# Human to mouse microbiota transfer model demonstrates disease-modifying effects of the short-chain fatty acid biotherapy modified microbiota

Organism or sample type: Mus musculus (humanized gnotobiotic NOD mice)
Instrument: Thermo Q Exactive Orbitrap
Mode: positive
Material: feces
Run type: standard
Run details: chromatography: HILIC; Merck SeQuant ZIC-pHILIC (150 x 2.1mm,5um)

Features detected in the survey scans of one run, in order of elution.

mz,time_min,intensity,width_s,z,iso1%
190.0503,3.64,3.0e5,22,-,-
323.2217,3.64,2.4e5,14,-,-
297.2053,3.64,2.3e5,7,-,-
273.1700,3.65,5.7e5,24,-,-
290.2776,3.65,4.6e5,28,-,-
267.1957,3.65,3.4e5,20,-,-
305.1720,3.65,3.1e5,17,-,-
262.1441,3.65,2.9e5,26,-,-
278.2692,3.67,5.4e5,23,-,-
227.2000,3.67,5.2e5,26,-,-
292.2208,3.67,5.0e5,17,-,-
332.2069,3.67,3.8e5,18,-,-
328.0119,3.67,3.2e5,22,-,-
266.1966,3.67,2.6e5,11,-,-
326.3060,3.67,2.4e5,26,-,-
243.1955,3.67,2.4e5,21,-,-
388.1836,3.68,8.0e5,26,-,-
296.2588,3.68,7.0e5,26,-,-
269.1752,3.68,5.8e5,22,-,-
225.2216,3.68,5.8e5,26,-,-
277.2184,3.68,5.6e5,27,-,-
294.1550,3.68,5.1e5,17,-,-
291.1078,3.68,4.6e5,19,-,-
249.2333,3.68,3.7e5,16,-,-
201.1644,3.68,3.3e5,23,-,-
261.2217,3.68,2.8e5,17,-,-
108.0584,3.68,2.5e5,18,-,-
276.2621,3.68,2.5e5,18,-,-
285.1315,3.68,2.4e5,16,-,-
265.1798,3.68,2.1e5,6,-,-
258.1012,3.70,5.7e5,18,-,-
253.2166,3.70,5.4e5,26,-,-
259.1908,3.70,5.4e5,22,-,-
574.1277,3.70,4.6e5,20,-,-
268.2274,3.70,3.2e5,12,-,-
397.2012,3.70,3.2e5,23,-,-
254.2477,3.70,3.0e5,18,-,-
237.1854,3.72,9.0e5,30,-,-
199.1698,3.72,8.4e5,29,-,-
294.2428,3.72,6.4e5,25,-,-
136.1204,3.72,4.6e5,19,-,-
396.1502,3.72,4.5e5,17,-,-
266.2330,3.72,4.0e5,15,-,-
594.1375,3.72,3.2e5,18,-,-
111.1170,3.72,2.9e5,29,-,-
418.2208,3.72,2.4e5,13,-,-
265.1046,3.72,2.1e5,10,-,-
208.2064,3.73,6.6e5,20,-,-
225.0437,3.73,5.6e5,34,-,-
286.2015,3.73,5.3e5,20,-,-
265.1556,3.73,4.1e5,18,-,-
261.1824,3.73,3.2e5,10,-,-
149.1328,3.75,6.7e5,23,-,-
95.0855,3.75,6.7e5,30,-,-
330.2277,3.75,6.2e5,30,-,-
279.2511,3.75,5.3e5,31,-,-
351.2173,3.75,4.7e5,14,-,-
185.1540,3.75,3.6e5,15,-,-
167.1434,3.75,3.3e5,17,-,-
331.2537,3.75,3.2e5,8,-,-
272.2588,3.75,2.9e5,29,-,-
98.9844,3.75,2.5e5,24,-,-
405.2107,3.76,5.8e5,23,-,-
228.2325,3.76,4.4e5,22,-,-
319.2270,3.76,3.0e5,26,-,-
309.2066,3.76,3.0e5,20,-,-
271.1540,3.76,1.8e5,6,-,-
195.1021,3.78,4.5e5,19,-,-
244.1548,3.78,4.3e5,14,-,-
314.1603,3.78,3.5e5,20,-,-
135.0811,3.79,8.8e5,35,-,-
254.2115,3.79,8.2e5,27,-,-
217.1440,3.79,7.8e5,11,-,-
290.1968,3.79,7.7e5,33,-,-
171.1384,3.79,7.7e5,19,-,-
226.2167,3.79,7.1e5,21,-,-
197.1542,3.79,6.3e5,26,-,-
283.1542,3.79,5.6e5,14,-,-
218.1392,3.79,5.1e5,17,-,-
219.1958,3.79,4.5e5,18,-,-
191.1282,3.79,4.4e5,17,-,-
260.1498,3.79,4.2e5,17,-,-
330.1915,3.79,4.1e5,17,-,-
270.2072,3.79,3.9e5,17,-,-
291.1980,3.79,3.5e5,24,-,-
442.3380,3.79,3.5e5,18,-,-
409.1626,3.79,3.3e5,22,-,-
257.1753,3.79,3.0e5,21,-,-
395.2419,3.79,2.5e5,5,-,-
133.0652,3.79,2.3e5,24,-,-
308.1498,3.81,7.8e5,15,-,-
215.1646,3.81,7.2e5,12,-,-
213.1490,3.81,6.8e5,21,-,-
199.1335,3.81,6.1e5,17,-,-
186.0917,3.81,5.1e5,12,-,-
360.2381,3.81,4.1e5,10,-,-
367.2121,3.81,3.7e5,13,-,-
289.2571,3.81,3.5e5,23,-,-
179.1435,3.81,3.4e5,12,-,-
139.0180,3.81,3.2e5,20,-,-
183.1749,3.81,3.1e5,10,-,-
211.2061,3.81,2.9e5,22,-,-
326.2344,3.81,2.8e5,7,-,-
137.0963,3.81,2.6e5,8,-,-
113.0598,3.81,2.5e5,23,-,-
255.1959,3.81,2.4e5,24,-,-
243.1834,3.82,9.8e5,25,-,-
198.1856,3.82,9.7e5,35,-,-
107.0856,3.82,9.6e5,21,-,-
125.0963,3.82,7.2e5,16,-,-
384.2957,3.82,7.0e5,18,-,-
231.1233,3.82,6.9e5,16,-,-
262.1653,3.82,4.5e5,13,-,-
227.1653,3.82,4.5e5,14,-,-
229.1808,3.82,4.3e5,17,-,-
248.1497,3.82,4.3e5,12,-,-
195.1233,3.82,4.1e5,28,-,-
276.2322,3.82,4.0e5,16,-,-
116.0530,3.82,3.5e5,19,-,-
165.0915,3.82,3.5e5,9,-,-
187.0967,3.82,3.4e5,5,-,-
223.1328,3.82,3.3e5,5,-,-
265.1431,3.82,3.2e5,6,-,-
279.1453,3.82,2.9e5,11,-,-
316.1752,3.84,9.6e5,17,-,-
253.1804,3.84,9.0e5,25,-,-
157.1227,3.84,7.1e5,17,-,-
376.1754,3.84,6.2e5,17,-,-
118.0653,3.84,6.2e5,23,-,-
270.1031,3.84,6.1e5,18,-,-
240.1961,3.84,6.0e5,18,-,-
101.0599,3.84,5.0e5,11,-,-
139.1120,3.84,5.0e5,17,-,-
155.1069,3.84,4.9e5,16,-,-
324.1654,3.84,4.6e5,10,-,-
115.0391,3.84,3.9e5,14,-,-
161.1329,3.84,3.3e5,15,-,-
135.0758,3.84,2.8e5,22,-,-
127.0756,3.84,2.7e5,6,-,-
523.2897,3.85,9.8e5,20,-,-
133.1013,3.85,8.2e5,25,-,-
195.1386,3.85,7.3e5,18,-,-
230.1753,3.85,6.8e5,19,-,-
175.1487,3.85,6.7e5,13,-,-
218.1182,3.85,6.6e5,14,-,-
242.2119,3.85,6.4e5,18,-,-
209.1177,3.85,5.6e5,13,-,-
344.2072,3.85,4.2e5,16,-,-
272.1497,3.85,3.9e5,9,-,-
201.1127,3.85,3.8e5,17,-,-
141.0912,3.85,3.6e5,11,-,-
111.0806,3.85,3.4e5,16,-,-
583.2558,3.87,7.6e5,13,-,-
199.0972,3.87,6.5e5,13,-,-
584.2602,3.87,6.0e5,16,-,-
232.1908,3.87,6.0e5,13,-,-
185.1177,3.87,5.9e5,12,-,-
186.1858,3.87,5.7e5,17,-,-
191.1652,3.87,5.4e5,13,-,-
181.1228,3.87,5.1e5,11,-,-
181.0862,3.87,5.1e5,11,-,-
502.3053,3.87,5.0e5,7,-,-
386.2542,3.87,5.0e5,22,-,-
184.1700,3.87,4.1e5,6,-,-
311.1850,3.87,3.1e5,29,-,-
295.1905,3.88,5.1e5,17,-,-
193.1229,3.88,3.8e5,15,-,-
105.0701,3.88,3.3e5,24,-,-
142.1229,3.90,9.1e5,16,-,-
318.1911,3.90,6.6e5,17,-,-
250.1075,3.90,6.5e5,13,-,-
286.1652,3.90,6.1e5,5,-,-
183.1385,3.90,5.9e5,17,-,-
466.2850,3.90,5.9e5,7,-,-
243.6849,3.90,5.3e5,14,-,-
241.1440,3.90,5.2e5,12,-,-
272.2223,3.90,5.2e5,13,-,-
193.0953,3.90,4.3e5,17,-,-
179.1072,3.90,4.2e5,18,-,-
122.0682,3.90,3.5e5,29,-,-
217.0715,3.91,6.4e5,10,-,-
235.1548,3.93,8.7e5,23,-,-
202.1807,3.93,6.6e5,25,-,-
172.1335,3.93,6.2e5,39,-,-
132.1022,3.93,3.3e5,8,-,-
227.1282,3.95,6.7e5,17,-,-
260.1858,3.95,4.4e5,16,-,-
107.0703,3.98,8.0e5,34,-,-
373.3927,3.99,9.1e5,5,-,-
208.1525,3.99,7.7e5,6,-,-
326.2535,4.01,9.7e5,15,-,-
130.1591,4.02,6.4e5,14,-,-
208.0969,4.04,8.5e5,16,-,-
224.2156,4.04,8.4e5,10,-,-
205.0903,4.07,9.9e5,8,-,-
225.1491,4.07,7.5e5,24,-,-
100.1117,4.07,6.6e5,16,-,-
102.0911,4.08,9.0e5,14,-,-
134.0895,4.08,8.1e5,16,-,-
251.1652,4.10,8.8e5,18,-,-
153.0913,4.11,7.7e5,24,-,-
261.1230,4.13,8.2e5,20,-,-
171.1494,4.19,7.9e5,40,-,-
92.0428,4.19,7.4e5,27,-,-
205.0902,4.20,6.3e5,7,-,-
165.0913,4.22,6.5e5,9,-,-
123.1170,4.23,1.0e6,51,-,-
376.3228,4.26,9.0e5,9,-,-
239.1277,4.26,8.3e5,26,-,-
201.1129,4.28,8.9e5,16,-,-
696.5380,4.30,1.0e6,54,-,-
246.1698,4.30,8.2e5,18,-,-
400.2448,4.31,9.1e5,39,-,-
238.1073,4.31,8.2e5,24,-,-
100.1119,4.33,7.3e5,5,-,-
302.1607,4.34,8.9e5,5,-,-
104.0706,4.34,7.7e5,17,-,-
455.3503,4.36,8.9e5,46,-,-
166.1440,4.37,6.1e5,11,-,-
209.1387,4.39,9.9e5,16,-,-
86.0297,4.39,8.3e5,5,-,-
86.0321,4.39,7.9e5,7,-,-
223.0963,4.39,7.1e5,6,-,-
187.0969,4.40,6.9e5,6,-,-
268.1761,4.43,7.9e5,12,-,-
117.0910,4.43,7.3e5,15,-,-
301.1185,4.43,6.2e5,10,-,-
341.7651,4.48,6.4e5,11,-,-
190.1441,4.48,6.1e5,6,-,-
194.1180,4.49,9.3e5,5,-,-
336.1300,4.49,8.5e5,17,-,-
536.3285,4.49,7.5e5,8,-,-
210.0766,4.49,5.8e5,35,-,-
373.3786,4.51,9.8e5,7,-,-
146.1179,4.51,4.1e5,4,-,-
480.2781,4.52,6.6e5,15,-,-
153.1275,4.52,3.9e5,22,-,-
356.2794,4.54,5.8e5,33,-,-
701.4944,4.54,4.3e5,26,-,-
209.1174,4.54,4.1e5,16,-,-
173.1369,4.54,3.9e5,16,-,-
198.1858,4.54,3.3e5,22,-,-
135.1015,4.55,9.8e5,14,-,-
214.0911,4.55,6.4e5,28,-,-
681.5196,4.57,7.8e5,13,-,-
165.0910,4.57,6.7e5,9,-,-
267.1594,4.57,6.7e5,9,-,-
100.1120,4.57,5.8e5,14,-,-
283.0809,4.57,4.7e5,14,-,-
213.1486,4.57,3.6e5,10,-,-
191.0349,4.57,2.7e5,18,-,-
188.0709,4.59,8.4e5,17,-,-
201.1126,4.59,4.8e5,29,-,-
240.1432,4.59,4.4e5,13,-,-
250.1191,4.59,4.3e5,13,-,-
328.3212,4.59,3.9e5,23,-,-
155.0817,4.59,3.7e5,26,-,-
251.1644,4.59,3.1e5,6,-,-
327.2021,4.60,6.5e5,13,-,-
170.1177,4.62,6.6e5,34,-,-
137.0961,4.62,4.5e5,23,-,-
453.3769,4.62,4.3e5,5,-,-
351.7519,4.62,3.5e5,12,-,-
190.1442,4.63,5.8e5,16,-,-
270.1032,4.63,4.0e5,6,-,-
462.2678,4.63,2.7e5,6,-,-
210.1497,4.63,2.7e5,6,-,-
209.1542,4.63,2.4e5,6,-,-
249.1852,4.65,5.1e5,26,-,-
228.1601,4.65,2.8e5,16,-,-
471.1779,4.66,4.7e5,11,-,-
131.1069,4.66,3.5e5,13,-,-
173.1175,4.68,9.7e5,24,-,-
271.1536,4.68,4.2e5,18,-,-
200.0711,4.68,4.1e5,7,-,-
475.3256,4.68,3.6e5,10,-,-
197.1173,4.68,3.1e5,7,-,-
130.0866,4.68,2.5e5,10,-,-
202.0867,4.68,2.4e5,10,-,-
372.3888,4.72,8.1e5,13,-,-
171.1383,4.72,4.2e5,14,-,-
194.1471,4.72,2.2e5,7,-,-
192.1022,4.74,4.7e5,17,-,-
125.0964,4.74,2.4e5,8,-,-
127.1118,4.74,2.3e5,8,-,-
127.0755,4.75,3.2e5,14,-,-
209.0808,4.75,2.6e5,5,-,-
126.0916,4.75,2.3e5,6,-,-
211.1442,4.75,2.0e5,6,-,-
213.1125,4.77,6.1e5,18,-,-
164.1074,4.77,3.5e5,10,-,-
207.0510,4.77,3.3e5,17,-,-
225.1234,4.77,3.3e5,19,-,-
264.2692,4.77,3.2e5,8,-,-
356.9786,4.77,3.2e5,9,-,-
123.0554,4.77,2.4e5,10,-,-
229.1992,4.77,2.4e5,6,-,-
174.1491,4.77,2.2e5,7,-,-
206.1757,4.80,3.3e5,6,-,-
260.1492,4.80,1.8e5,7,-,-
453.8454,4.82,7.4e5,30,-,-
141.0547,4.82,4.8e5,7,-,-
291.0079,4.82,4.2e5,17,-,-
206.0435,4.82,3.7e5,23,-,-
282.2628,4.82,3.4e5,5,-,-
340.2379,4.82,3.3e5,5,-,-
246.0764,4.82,2.8e5,14,-,-
178.0868,4.82,2.2e5,12,-,-
177.0412,4.83,6.1e5,11,-,-
212.1285,4.83,2.3e5,10,-,-
252.2687,4.85,6.4e5,25,-,-
300.2162,4.85,6.1e5,23,-,-
219.1230,4.85,3.5e5,8,-,-
122.0965,4.85,3.2e5,5,-,-
197.0811,4.85,3.0e5,15,-,-
313.1762,4.85,2.8e5,8,-,-
284.1791,4.86,4.8e5,23,-,-
241.1053,4.86,4.3e5,11,-,-
141.0468,4.86,4.2e5,5,-,-
219.0632,4.86,3.9e5,12,-,-
276.7280,4.88,8.3e5,8,2,50
588.3747,4.88,5.9e5,11,-,-
475.3259,4.88,3.2e5,6,-,-
304.1179,4.88,2.9e5,19,-,-
158.1178,4.89,7.7e5,28,-,-
391.2846,4.89,6.2e5,30,-,-
453.3113,4.89,3.7e5,17,-,-
306.0999,4.89,3.1e5,7,-,-
188.1283,4.89,2.6e5,6,-,-
160.0966,4.89,2.6e5,7,-,-
177.1622,4.91,6.5e5,6,-,-
234.9181,4.91,5.5e5,28,-,-
448.3059,4.91,5.5e5,10,-,-
426.1763,4.91,4.6e5,11,-,-
489.3033,4.91,3.7e5,7,-,-
103.0392,4.92,5.0e5,10,-,-
144.9277,4.92,5.0e5,29,-,-
229.0975,4.94,9.8e5,25,-,-
180.1022,4.94,9.1e5,20,-,-
488.2994,4.96,9.7e5,15,-,-
148.0396,4.96,7.4e5,7,-,-
223.0965,4.96,5.8e5,11,-,-
253.1186,4.96,4.9e5,5,-,-
187.0603,4.96,3.6e5,11,-,-
138.0552,4.96,2.6e5,6,-,-
91.0754,4.97,8.3e5,6,-,-
401.3456,4.97,7.4e5,29,-,-
173.0812,4.97,6.3e5,7,-,-
163.1778,4.97,3.6e5,7,-,-
195.0656,4.99,9.2e5,5,-,-
426.3218,4.99,7.8e5,12,-,-
121.0702,5.00,4.6e5,8,-,-
393.2261,5.00,4.2e5,28,-,-
413.2893,5.02,7.3e5,7,-,-
199.0966,5.02,7.1e5,18,-,-
156.1389,5.02,6.8e5,14,-,-
193.0885,5.02,5.7e5,8,-,-
185.1287,5.02,5.5e5,14,-,-
204.1235,5.03,9.9e5,10,-,-
312.2016,5.03,9.0e5,8,-,-
171.1020,5.03,8.1e5,16,-,-
89.0598,5.03,7.6e5,7,-,-
163.0762,5.03,6.3e5,14,-,-
92.0428,5.03,5.7e5,11,-,-
190.1070,5.03,5.1e5,18,-,-
159.1019,5.05,9.4e5,5,-,-
163.0684,5.05,9.4e5,22,-,-
252.1083,5.05,8.6e5,6,-,-
88.0758,5.05,8.1e5,13,-,-
126.0916,5.05,7.6e5,10,-,-
218.1291,5.05,7.6e5,11,-,-
166.0864,5.05,5.6e5,5,-,-
123.0804,5.05,4.8e5,9,-,-
387.3303,5.06,1.0e6,11,-,-
184.1336,5.06,9.3e5,5,-,-
148.0759,5.06,8.6e5,7,-,-
176.0709,5.06,8.3e5,11,-,-
186.1128,5.06,8.2e5,22,-,-
225.1106,5.06,6.7e5,6,-,-
238.1649,5.08,8.6e5,9,-,-
121.0860,5.08,8.0e5,15,-,-
227.1642,5.08,5.6e5,17,-,-
200.0710,5.11,8.3e5,20,-,-
320.1031,5.11,6.7e5,6,-,-
141.0216,5.11,5.6e5,11,-,-
255.1089,5.11,5.4e5,6,-,-
389.2912,5.11,5.4e5,6,-,-
158.1178,5.11,3.8e5,5,-,-
183.0657,5.12,8.7e5,20,-,-
213.1534,5.12,5.0e5,14,-,-
168.9464,5.14,5.5e5,5,-,-
152.1284,5.15,7.8e5,22,-,-
251.0267,5.15,6.2e5,14,-,-
163.1808,5.18,7.1e5,17,-,-
195.1143,5.18,5.9e5,8,-,-
157.0863,5.18,5.5e5,8,-,-
223.0967,5.18,4.2e5,7,-,-
182.0928,5.20,4.2e5,8,-,-
104.0707,5.22,7.1e5,98,-,-
455.3494,5.22,5.1e5,8,-,-
